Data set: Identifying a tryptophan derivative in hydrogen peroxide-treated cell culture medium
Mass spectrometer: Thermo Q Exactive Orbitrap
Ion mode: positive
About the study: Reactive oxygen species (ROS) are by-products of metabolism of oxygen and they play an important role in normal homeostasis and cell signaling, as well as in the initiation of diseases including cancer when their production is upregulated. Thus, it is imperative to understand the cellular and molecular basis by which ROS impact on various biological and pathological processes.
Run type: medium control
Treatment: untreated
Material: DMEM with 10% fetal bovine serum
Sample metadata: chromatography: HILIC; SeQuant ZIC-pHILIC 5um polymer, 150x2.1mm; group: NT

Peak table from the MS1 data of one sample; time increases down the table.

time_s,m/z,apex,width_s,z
613,310.1123,3.3e5,11,1
613,292.1017,6.3e4,14,-
613,391.9595,5.6e4,17,1
613,200.1832,3.0e4,32,-
615,313.9822,9.0e4,20,1
616,252.1434,9.0e4,14,-
616,247.1393,4.4e4,14,-
619,169.1333,2.4e5,16,1
620,212.0371,5.9e4,18,-
622,212.1509,9.1e4,21,-
623,183.0983,2.0e5,10,-
623,174.0870,5.8e4,18,-
625,211.1437,1.3e5,13,-
625,332.1457,1.1e5,13,1
625,174.1274,6.6e4,32,-
627,310.5489,5.8e4,12,-
628,200.0070,5.1e4,32,-
628,321.0871,3.0e4,13,-
628,181.9985,2.7e4,29,-
629,342.0432,3.3e5,23,-
629,287.0430,2.2e5,22,-
629,124.9994,2.1e5,6,-
629,113.1075,1.9e5,6,-
629,873.0725,1.4e5,12,-
629,311.5473,1.1e5,15,-
629,819.0698,7.6e4,12,-
629,871.0758,7.1e4,12,-
629,397.0431,4.8e4,12,-
629,551.5593,4.5e4,14,-
629,166.0857,4.4e4,42,-
629,122.0965,3.4e4,37,-
631,285.0459,3.2e5,20,-
631,555.0540,3.0e5,16,-
631,391.0522,2.4e5,17,-
631,497.0583,2.3e5,14,-
631,339.0476,2.0e5,16,-
631,872.0740,1.4e5,11,-
631,607.0584,1.4e5,11,1
631,605.0616,1.2e5,12,-
631,337.0503,1.1e5,16,-
